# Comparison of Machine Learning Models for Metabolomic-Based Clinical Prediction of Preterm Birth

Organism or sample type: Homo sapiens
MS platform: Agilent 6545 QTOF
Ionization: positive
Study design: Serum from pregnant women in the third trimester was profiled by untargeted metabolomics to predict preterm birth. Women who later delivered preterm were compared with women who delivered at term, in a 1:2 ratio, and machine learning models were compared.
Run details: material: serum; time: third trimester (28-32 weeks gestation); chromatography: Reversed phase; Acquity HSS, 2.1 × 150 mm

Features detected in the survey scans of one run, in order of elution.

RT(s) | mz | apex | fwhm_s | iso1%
307 | 928.549 | 9.9e2 | 15 | -
307 | 189.088 | 2.5e3 | 4 | -
307 | 251.184 | 1.8e3 | 5 | -
307 | 983.582 | 1.5e3 | 13 | -
307 | 145.070 | 1.0e3 | 5 | -
307 | 384.202 | 6.7e2 | 3 | -
308 | 990.586 | 6.2e2 | 16 | -
308 | 207.062 | 2.3e3 | 3 | -
308 | 267.994 | 9.4e2 | 7 | -
309 | 594.360 | 6.3e2 | 5 | -
309 | 483.292 | 8.0e2 | 4 | -
310 | 232.985 | 2.3e3 | 8 | -
311 | 269.099 | 4.1e3 | 3 | 10
311 | 287.145 | 1.3e3 | 15 | -
311 | 297.179 | 1.1e3 | 3 | -
311 | 256.165 | 7.1e2 | 4 | -
313 | 240.120 | 1.9e3 | 3 | -
313 | 164.104 | 1.6e3 | 3 | -
313 | 405.208 | 2.0e3 | 8 | 36
313 | 553.317 | 1.2e3 | 6 | 30
313 | 267.155 | 1.0e3 | 4 | -
313 | 224.125 | 8.3e2 | 3 | -
313 | 430.299 | 6.1e2 | 8 | -
313 | 135.044 | 1.3e3 | 4 | -
314 | 107.512 | 8.4e2 | 4 | -
314 | 263.124 | 7.8e2 | 4 | -
314 | 251.124 | 4.1e3 | 10 | -
314 | 167.106 | 7.3e2 | 4 | -
314 | 317.192 | 4.3e3 | 9 | 18
314 | 208.131 | 8.4e2 | 6 | -
315 | 291.111 | 2.5e3 | 10 | -
315 | 217.106 | 2.3e3 | 4 | 10
315 | 207.159 | 1.6e3 | 11 | -
315 | 403.192 | 7.9e2 | 4 | -
316 | 255.120 | 3.7e3 | 5 | 12
316 | 717.757 | 9.3e2 | 4 | -
316 | 698.784 | 1.0e3 | 3 | 69
316 | 670.993 | 9.9e2 | 3 | 112
316 | 720.766 | 8.8e2 | 4 | 71
316 | 173.080 | 7.1e2 | 4 | -
316 | 709.775 | 1.1e3 | 4 | 90
316 | 513.235 | 6.7e2 | 4 | -
317 | 283.114 | 2.3e3 | 4 | 14
317 | 243.119 | 1.3e3 | 4 | -
317 | 130.123 | 1.2e3 | 4 | -
317 | 718.256 | 7.5e2 | 7 | -
317 | 123.056 | 1.5e3 | 10 | -
318 | 295.150 | 8.9e2 | 13 | -
318 | 386.239 | 8.1e2 | 4 | -
318 | 155.106 | 6.6e2 | 5 | -
318 | 321.129 | 1.6e3 | 11 | 20
318 | 383.202 | 1.2e3 | 5 | -
318 | 497.307 | 7.1e2 | 6 | -
318 | 271.151 | 2.8e3 | 5 | 14
318 | 227.089 | 1.3e3 | 4 | -
318 | 597.344 | 7.5e2 | 6 | -
319 | 353.119 | 1.9e3 | 3 | -
319 | 429.171 | 3.3e3 | 6 | 18
319 | 237.109 | 1.3e3 | 6 | -
320 | 261.109 | 3.0e3 | 4 | 13
320 | 449.234 | 1.4e3 | 7 | 43
321 | 327.140 | 1.5e3 | 4 | -
321 | 186.148 | 1.4e3 | 3 | -
321 | 267.156 | 2.7e3 | 4 | 13
321 | 223.094 | 2.5e3 | 8 | -
322 | 231.023 | 7.8e2 | 3 | -
322 | 285.130 | 3.4e3 | 6 | 14
322 | 245.114 | 2.0e3 | 4 | -
324 | 215.065 | 1.2e3 | 5 | -
324 | 293.135 | 6.7e2 | 9 | -
324 | 265.104 | 6.7e2 | 7 | -
324 | 447.218 | 8.2e2 | 3 | -
324 | 218.211 | 2.5e3 | 3 | 14
325 | 197.117 | 9.6e2 | 5 | -
325 | 219.098 | 2.8e3 | 3 | -
326 | 641.731 | 1.3e3 | 4 | 47
326 | 524.310 | 8.9e2 | 6 | -
327 | 197.078 | 4.2e3 | 4 | 8
327 | 630.740 | 3.3e3 | 4 | 68
327 | 127.538 | 1.1e3 | 3 | -
327 | 646.708 | 8.8e2 | 4 | 46
327 | 649.712 | 8.5e2 | 4 | 67
327 | 657.697 | 7.0e2 | 4 | 61
327 | 111.080 | 3.8e3 | 10 | -
327 | 493.260 | 1.0e3 | 7 | -
327 | 369.150 | 1.0e3 | 4 | -
327 | 219.060 | 1.0e3 | 4 | -
327 | 213.043 | 6.9e2 | 4 | -
327 | 272.162 | 6.4e2 | 3 | -
327 | 121.557 | 6.6e2 | 2 | -
328 | 209.114 | 3.1e3 | 5 | 11
328 | 101.043 | 7.4e2 | 3 | -
328 | 523.307 | 4.0e3 | 7 | -
328 | 163.133 | 3.6e3 | 3 | 10
328 | 247.085 | 1.2e3 | 3 | -
328 | 355.135 | 7.9e2 | 6 | -
329 | 223.169 | 1.5e3 | 3 | -
329 | 608.375 | 6.1e2 | 4 | -
329 | 241.203 | 6.1e2 | 3 | -
329 | 279.119 | 1.5e3 | 8 | -
329 | 241.104 | 9.9e2 | 13 | -
329 | 359.007 | 9.8e2 | 3 | -
329 | 386.240 | 6.5e2 | 3 | -
329 | 312.177 | 6.0e2 | 3 | -
330 | 235.093 | 1.8e3 | 4 | -
330 | 191.067 | 2.6e3 | 3 | 12
330 | 123.080 | 1.3e3 | 4 | -
331 | 430.127 | 1.6e3 | 3 | -
331 | 284.056 | 1.6e3 | 4 | -
331 | 259.119 | 1.6e3 | 3 | 34
331 | 437.144 | 1.0e3 | 4 | -
331 | 309.166 | 9.9e2 | 8 | -
331 | 143.106 | 9.8e2 | 4 | -
331 | 95.085 | 9.8e2 | 4 | -
331 | 331.169 | 9.3e2 | 15 | -
331 | 523.247 | 7.5e2 | 2 | -
331 | 111.543 | 7.1e2 | 5 | -
331 | 286.057 | 6.7e2 | 4 | -
331 | 139.006 | 3.8e3 | 4 | -
331 | 125.096 | 2.9e3 | 4 | -
331 | 268.085 | 2.2e3 | 6 | -
331 | 180.033 | 2.2e3 | 6 | -
331 | 302.137 | 2.0e3 | 2 | 37
331 | 431.134 | 1.9e3 | 3 | -
331 | 625.248 | 1.8e3 | 3 | 27
331 | 335.143 | 1.4e3 | 3 | -
331 | 291.179 | 1.1e3 | 3 | -
331 | 153.090 | 9.1e2 | 5 | -
331 | 517.230 | 8.9e2 | 3 | -
331 | 647.229 | 8.1e2 | 3 | -
331 | 443.161 | 8.0e2 | 3 | -
331 | 399.187 | 7.2e2 | 2 | -
331 | 189.112 | 6.2e2 | 3 | -
331 | 327.140 | 6.2e2 | 5 | -
331 | 401.175 | 6.2e2 | 3 | -
331 | 125.541 | 2.4e3 | 5 | -
331 | 227.125 | 2.1e3 | 4 | -
331 | 209.048 | 8.5e2 | 5 | -
331 | 107.086 | 6.2e2 | 4 | -
332 | 283.049 | 1.4e3 | 5 | -
332 | 135.048 | 1.1e3 | 5 | -
332 | 155.060 | 1.0e3 | 5 | -
332 | 160.057 | 9.4e2 | 6 | -
332 | 491.244 | 6.0e2 | 4 | -
332 | 567.333 | 2.5e3 | 6 | -
332 | 465.205 | 2.2e3 | 3 | 15
332 | 309.130 | 1.7e3 | 4 | 17
332 | 223.130 | 1.5e3 | 10 | -
332 | 233.137 | 3.1e3 | 4 | 14
332 | 277.101 | 2.9e3 | 4 | 12
332 | 230.099 | 1.9e3 | 3 | 32
332 | 459.188 | 1.4e3 | 3 | -
332 | 101.059 | 1.0e3 | 6 | -
332 | 136.046 | 7.8e2 | 3 | -
332 | 537.286 | 7.6e2 | 7 | -
333 | 156.560 | 1.9e3 | 3 | 17
333 | 487.249 | 9.8e2 | 2 | -
333 | 345.187 | 1.3e3 | 9 | -
333 | 375.197 | 1.2e3 | 9 | 32
333 | 568.336 | 6.7e2 | 6 | -
334 | 154.122 | 3.3e3 | 3 | 10
335 | 235.153 | 6.2e2 | 7 | -
335 | 160.991 | 2.8e3 | 3 | -
335 | 202.018 | 1.4e3 | 4 | -
335 | 312.148 | 9.7e2 | 12 | -
335 | 208.034 | 9.7e2 | 4 | -
336 | 563.197 | 1.4e3 | 4 | 24
336 | 283.151 | 1.3e3 | 17 | -
336 | 329.156 | 1.1e3 | 11 | -
336 | 217.989 | 5.9e2 | 3 | -
336 | 206.114 | 6.3e2 | 3 | -
336 | 197.115 | 1.5e3 | 5 | -
336 | 231.170 | 7.2e2 | 3 | -
337 | 205.083 | 1.1e3 | 10 | -
337 | 444.314 | 6.5e2 | 7 | -
337 | 249.109 | 2.2e3 | 10 | 16
337 | 281.098 | 1.4e3 | 4 | -
337 | 109.101 | 9.2e2 | 6 | -
337 | 155.106 | 8.4e2 | 4 | -
337 | 285.167 | 2.4e3 | 3 | -
338 | 221.078 | 2.0e3 | 3 | -
338 | 271.114 | 1.5e3 | 5 | -
338 | 611.359 | 1.4e3 | 7 | -
338 | 292.069 | 9.3e2 | 4 | -
338 | 209.093 | 8.7e2 | 2 | -
338 | 191.128 | 8.4e2 | 4 | -
338 | 216.159 | 6.4e2 | 3 | -
338 | 238.141 | 3.2e3 | 3 | 12
338 | 135.554 | 2.1e3 | 4 | -
338 | 210.102 | 2.1e3 | 3 | 17
338 | 131.001 | 1.9e3 | 4 | -
338 | 208.130 | 1.7e3 | 8 | -
338 | 172.027 | 7.8e2 | 4 | -
338 | 237.145 | 6.1e2 | 7 | -
339 | 275.079 | 2.3e3 | 3 | -
339 | 217.081 | 1.5e3 | 5 | -
339 | 99.081 | 9.1e2 | 4 | -
339 | 213.110 | 2.2e3 | 5 | -
340 | 167.118 | 2.3e3 | 4 | -
340 | 307.150 | 1.1e3 | 6 | -
340 | 339.140 | 6.7e2 | 6 | -
340 | 419.223 | 1.6e3 | 8 | -
340 | 186.221 | 1.1e3 | 5 | -
340 | 303.119 | 8.5e2 | 3 | -
340 | 265.140 | 1.3e3 | 6 | -
341 | 234.112 | 6.4e2 | 3 | -
341 | 253.104 | 4.1e3 | 3 | 12
341 | 177.088 | 8.9e2 | 6 | -
342 | 128.107 | 1.2e3 | 3 | -
342 | 235.130 | 7.7e2 | 3 | -
342 | 416.314 | 6.7e2 | 4 | -
342 | 198.149 | 1.2e3 | 3 | -
343 | 475.206 | 2.9e3 | 3 | 23
343 | 655.385 | 8.4e2 | 5 | -
343 | 339.186 | 7.5e2 | 6 | -
344 | 224.185 | 6.8e2 | 3 | -
344 | 207.158 | 2.3e3 | 3 | -
344 | 494.300 | 1.8e3 | 8 | -
344 | 489.161 | 1.1e3 | 6 | -
344 | 263.124 | 7.2e2 | 9 | -
345 | 287.145 | 1.8e3 | 5 | -
345 | 139.111 | 8.3e2 | 5 | -
345 | 491.157 | 6.3e2 | 6 | -
345 | 488.341 | 6.8e2 | 8 | -
346 | 463.249 | 1.5e3 | 9 | 25
346 | 245.174 | 1.0e3 | 3 | -
347 | 397.145 | 2.0e3 | 5 | 19
347 | 355.125 | 1.4e3 | 3 | -
347 | 253.140 | 1.2e3 | 5 | -
347 | 241.140 | 1.1e3 | 6 | -
347 | 301.118 | 6.9e2 | 3 | -
347 | 310.200 | 9.3e2 | 4 | -
347 | 361.202 | 8.6e2 | 5 | -
347 | 98.984 | 2.0e3 | 4 | -
347 | 217.081 | 8.1e2 | 4 | -
347 | 369.150 | 6.3e2 | 5 | -
348 | 210.112 | 3.1e3 | 3 | 12
348 | 251.088 | 8.2e2 | 9 | -
348 | 299.144 | 7.9e2 | 10 | -
348 | 538.326 | 1.4e3 | 8 | 19
348 | 246.094 | 7.6e2 | 3 | -
348 | 311.109 | 7.0e2 | 3 | -
348 | 343.135 | 2.1e3 | 3 | -
348 | 309.130 | 1.4e3 | 5 | -
349 | 238.141 | 2.1e3 | 4 | -
349 | 301.161 | 8.9e2 | 11 | -
349 | 249.109 | 2.0e3 | 5 | 15
349 | 200.127 | 1.6e3 | 3 | -
349 | 327.176 | 1.6e3 | 4 | -
349 | 359.007 | 8.8e2 | 4 | -
350 | 283.151 | 1.7e3 | 9 | -
350 | 300.216 | 9.4e2 | 3 | -
350 | 228.120 | 3.3e3 | 3 | -
350 | 269.099 | 1.0e3 | 5 | -
350 | 206.115 | 6.7e2 | 3 | -
351 | 290.044 | 8.4e2 | 5 | -
351 | 235.092 | 2.2e3 | 6 | -
351 | 247.085 | 1.9e3 | 3 | -
351 | 161.064 | 1.8e3 | 6 | -
351 | 419.193 | 7.7e2 | 3 | -
351 | 99.080 | 3.9e3 | 4 | -
351 | 482.189 | 3.8e3 | 3 | 17
351 | 434.158 | 2.8e3 | 3 | 25
351 | 172.028 | 2.6e3 | 6 | -
351 | 191.128 | 2.4e3 | 3 | -
351 | 188.000 | 1.8e3 | 5 | -
351 | 405.205 | 1.7e3 | 3 | -
351 | 202.112 | 1.4e3 | 3 | 31
351 | 218.087 | 1.3e3 | 3 | 19
351 | 136.056 | 1.3e3 | 6 | -
351 | 281.097 | 1.3e3 | 3 | -
351 | 155.038 | 1.1e3 | 3 | -
351 | 297.171 | 1.0e3 | 2 | 36
351 | 212.097 | 1.0e3 | 4 | 28
351 | 229.075 | 8.9e2 | 4 | -
351 | 425.211 | 8.7e2 | 3 | -
351 | 291.118 | 8.0e2 | 5 | -
351 | 343.066 | 8.0e2 | 4 | -
351 | 403.228 | 7.4e2 | 3 | -
351 | 321.122 | 7.1e2 | 3 | -
351 | 327.142 | 6.9e2 | 3 | -
351 | 337.092 | 6.7e2 | 3 | -
351 | 291.051 | 6.4e2 | 4 | -
351 | 360.056 | 6.0e2 | 5 | -
352 | 292.069 | 3.8e3 | 5 | 12
352 | 205.082 | 2.5e3 | 4 | 18
352 | 71.085 | 1.6e3 | 5 | -
352 | 295.114 | 1.1e3 | 4 | -
352 | 156.067 | 9.9e2 | 6 | -
352 | 307.155 | 8.6e2 | 3 | -
352 | 223.049 | 7.1e2 | 3 | -
352 | 297.061 | 6.2e2 | 3 | -
352 | 377.046 | 6.0e2 | 6 | -
352 | 269.135 | 3.3e3 | 4 | 13
352 | 219.098 | 2.0e3 | 4 | -
352 | 237.109 | 1.2e3 | 7 | -
352 | 112.990 | 7.8e2 | 5 | -
352 | 239.088 | 3.6e3 | 11 | 12
352 | 203.066 | 1.7e3 | 3 | -
352 | 507.275 | 1.1e3 | 9 | -
352 | 194.088 | 6.8e2 | 3 | -
352 | 351.134 | 6.4e2 | 4 | -
353 | 267.119 | 2.3e3 | 6 | 15
353 | 245.115 | 9.4e2 | 5 | -
353 | 581.349 | 4.0e3 | 8 | 25
353 | 375.234 | 3.6e3 | 8 | 17
353 | 174.185 | 7.8e2 | 4 | -
354 | 239.125 | 3.5e3 | 6 | 13
354 | 265.104 | 2.0e3 | 3 | -
354 | 241.104 | 1.0e3 | 5 | -
354 | 329.192 | 8.9e2 | 6 | -
354 | 430.330 | 7.8e2 | 3 | -
355 | 259.151 | 1.3e3 | 4 | -
355 | 221.114 | 2.5e3 | 9 | 19
355 | 305.135 | 6.6e2 | 5 | -
355 | 156.138 | 3.9e3 | 3 | 11
356 | 299.144 | 7.3e2 | 7 | -
356 | 229.141 | 4.7e3 | 4 | 11
356 | 355.125 | 1.6e3 | 3 | -
356 | 551.302 | 9.9e2 | 8 | -
357 | 222.146 | 6.4e2 | 3 | -
357 | 343.171 | 6.3e2 | 7 | -
357 | 625.375 | 2.8e3 | 7 | 25
358 | 211.095 | 9.9e2 | 8 | -
358 | 105.033 | 7.5e2 | 4 | -
358 | 149.060 | 2.3e3 | 3 | -
358 | 177.090 | 7.0e2 | 4 | -
359 | 152.017 | 1.1e3 | 4 | -
359 | 289.140 | 8.9e2 | 4 | -
359 | 153.021 | 6.5e2 | 4 | -
359 | 195.099 | 4.0e3 | 4 | 12
359 | 157.122 | 1.8e3 | 4 | -
360 | 139.111 | 3.0e3 | 3 | -
360 | 219.097 | 1.7e3 | 4 | -
360 | 144.138 | 1.5e3 | 4 | -
360 | 326.192 | 9.4e2 | 3 | -
360 | 217.081 | 8.2e2 | 5 | -
360 | 333.143 | 3.5e3 | 3 | 22
360 | 262.141 | 8.2e2 | 3 | -
360 | 209.078 | 6.7e2 | 5 | -
361 | 243.156 | 1.6e3 | 6 | -
361 | 595.327 | 7.6e2 | 9 | -
361 | 346.195 | 1.1e3 | 8 | -
362 | 283.114 | 1.1e3 | 4 | -
362 | 295.150 | 1.5e3 | 5 | -
363 | 669.401 | 1.3e3 | 8 | -
363 | 149.023 | 9.6e2 | 4 | -
364 | 271.148 | 2.6e3 | 8 | 13
364 | 341.156 | 9.9e2 | 8 | -
364 | 163.567 | 3.8e3 | 5 | -
364 | 261.107 | 9.0e2 | 6 | -
364 | 295.189 | 8.6e2 | 4 | -
365 | 247.154 | 4.5e3 | 4 | 12
365 | 181.122 | 7.0e2 | 5 | -
365 | 291.117 | 3.5e3 | 5 | -
365 | 268.180 | 1.2e3 | 4 | -
365 | 111.080 | 1.0e3 | 3 | -
365 | 313.160 | 6.9e2 | 9 | -
365 | 331.106 | 6.5e2 | 4 | -
366 | 368.208 | 1.3e3 | 7 | 30
366 | 143.054 | 1.6e3 | 5 | -
366 | 235.130 | 1.6e3 | 9 | -
366 | 223.093 | 1.0e3 | 5 | -
366 | 327.140 | 7.8e2 | 5 | -
366 | 713.427 | 6.4e2 | 7 | -
367 | 317.192 | 1.2e3 | 4 | -
367 | 315.155 | 9.5e2 | 6 | -
367 | 337.124 | 1.4e3 | 4 | 20
368 | 172.133 | 1.3e3 | 4 | -
368 | 239.088 | 3.9e3 | 4 | 13
368 | 271.149 | 2.2e3 | 4 | 16
369 | 192.100 | 1.6e3 | 3 | -
369 | 233.114 | 1.4e3 | 15 | -
369 | 390.221 | 1.2e3 | 6 | 34
369 | 287.146 | 6.9e2 | 5 | -
369 | 253.140 | 1.1e3 | 7 | -
369 | 255.120 | 1.1e3 | 4 | -
369 | 249.109 | 2.9e3 | 4 | 12
370 | 263.124 | 8.2e2 | 9 | -
370 | 141.554 | 2.5e3 | 3 | -
370 | 185.117 | 2.2e3 | 4 | -
370 | 247.091 | 1.3e3 | 3 | -
370 | 339.176 | 1.2e3 | 5 | -
370 | 241.074 | 1.1e3 | 4 | -
370 | 287.181 | 8.5e2 | 7 | -
370 | 295.114 | 8.1e2 | 6 | -
370 | 164.107 | 7.8e2 | 4 | -
370 | 433.239 | 7.6e2 | 9 | -
371 | 285.095 | 2.5e3 | 3 | 15
372 | 347.159 | 8.7e2 | 4 | -
372 | 208.094 | 8.2e2 | 4 | -
372 | 125.096 | 6.1e2 | 6 | -
372 | 147.080 | 6.0e2 | 5 | -
372 | 171.102 | 1.2e3 | 4 | -
372 | 412.234 | 7.8e2 | 7 | -
373 | 303.119 | 4.0e3 | 3 | 15
373 | 233.076 | 2.5e3 | 3 | -
373 | 134.546 | 1.8e3 | 4 | -
373 | 227.059 | 1.4e3 | 4 | -
373 | 125.541 | 7.0e2 | 4 | -
